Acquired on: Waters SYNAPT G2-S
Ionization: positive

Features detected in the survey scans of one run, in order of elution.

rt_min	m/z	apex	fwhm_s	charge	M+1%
1.25	393.172	2.2e3	8	-	-
1.25	788.605	2.0e3	10	-	-
1.25	1068.643	1.8e3	16	-	-
1.25	906.847	1.5e3	7	-	-
1.27	1129.313	2.9e3	29	1	109
1.27	964.714	2.9e3	15	-	-
1.27	371.327	2.6e3	14	-	-
1.27	777.517	2.5e3	9	-	-
1.27	1080.802	2.5e3	12	-	-
1.27	760.462	2.4e3	17	-	-
1.27	719.519	2.3e3	6	-	-
1.27	332.452	2.3e3	20	-	-
1.27	1124.816	2.3e3	13	-	-
1.27	827.644	2.1e3	5	-	-
1.27	790.589	2.1e3	12	-	-
1.27	634.446	2.1e3	7	-	-
1.27	359.370	2.1e3	20	-	-
1.27	678.480	2.1e3	9	-	-
1.27	732.213	1.9e3	14	3	123
1.27	832.636	1.7e3	6	-	-
1.27	901.683	1.6e3	7	-	-
1.27	733.548	1.5e3	11	-	-
1.29	822.233	4.9e3	7	1	47
1.29	216.098	3.9e3	13	-	-
1.29	804.487	3.3e3	11	1	39
1.29	892.540	2.9e3	13	1	68
1.29	936.566	2.9e3	16	-	-
1.29	1080.789	2.8e3	5	-	-
1.29	716.436	2.6e3	12	-	-
1.29	332.585	2.4e3	10	-	-
1.29	836.228	2.3e3	11	-	-
1.29	144.077	2.3e3	13	-	-
1.29	1168.847	2.2e3	13	-	-
1.29	289.110	2.2e3	15	-	-
1.29	744.447	2.1e3	14	-	-
1.29	988.105	2.1e3	14	-	-
1.29	618.444	2.1e3	17	-	-
1.29	407.094	2.1e3	11	-	-
1.29	772.609	2.0e3	13	-	-
1.29	512.413	2.0e3	14	-	-
1.29	118.087	1.9e3	10	-	-
1.29	532.383	1.9e3	13	-	-
1.29	652.409	1.8e3	4	-	-
1.29	399.358	1.8e3	11	-	-
1.29	1014.659	1.8e3	6	-	-
1.29	832.502	1.8e3	12	-	-
1.29	996.597	1.7e3	14	-	-
1.29	708.347	1.6e3	12	-	-
1.29	1096.305	1.5e3	12	-	-
1.31	922.416	5.2e3	7	1	71
1.31	321.173	4.2e3	11	-	-
1.31	976.122	4.1e3	16	-	-
1.31	343.295	3.4e3	15	-	-
1.31	978.121	3.4e3	16	-	-
1.31	860.663	3.3e3	16	-	-
1.31	296.295	3.2e3	17	-	-
1.31	848.510	3.1e3	20	-	-
1.31	600.467	2.9e3	12	-	-
1.31	972.130	2.9e3	19	-	-
1.31	466.584	2.7e3	21	-	-
1.31	1057.291	2.5e3	38	1	54
1.31	990.107	2.5e3	15	-	-
1.31	672.408	2.3e3	17	-	-
1.31	824.261	2.2e3	10	-	-
1.31	980.119	2.1e3	14	-	-
1.31	752.330	2.0e3	6	-	-
1.31	520.331	2.0e3	10	-	-
1.31	690.378	1.9e3	10	-	-
1.31	962.728	1.8e3	16	-	-
1.31	634.417	1.6e3	13	-	-
1.31	481.130	1.5e3	5	-	-
1.31	712.346	1.5e3	6	-	-
1.31	908.553	1.5e3	8	-	-
1.31	789.630	1.2e3	8	-	-
1.32	273.048	6.9e3	12	-	-
1.32	822.329	6.1e3	4	-	-
1.32	960.147	3.5e3	33	-	-
1.32	257.074	3.3e3	10	-	-
1.32	806.720	2.4e3	34	-	-
1.32	456.601	2.2e3	9	-	-
1.32	956.152	2.1e3	25	-	-
1.32	327.201	1.8e3	14	-	-
1.32	544.508	1.7e3	8	-	-
1.32	944.176	1.5e3	9	-	-
1.34	694.369	3.0e3	24	-	-
1.34	567.327	2.0e3	5	-	-
1.34	535.470	2.0e3	7	-	-
1.34	325.212	2.0e3	17	-	-
1.36	1145.749	3.0e3	12	-	-
1.36	793.541	2.9e3	31	-	-
1.36	992.103	2.8e3	23	-	-
1.36	332.605	2.5e3	9	-	-
1.36	641.595	2.3e3	11	-	-
1.36	332.580	2.1e3	9	-	-
1.36	942.178	2.1e3	14	-	-
1.36	636.415	1.9e3	20	-	-
1.36	1017.526	1.8e3	10	-	-
1.36	661.459	1.6e3	6	-	-
1.39	974.127	3.9e3	20	-	-
1.39	913.468	3.5e3	48	-	-
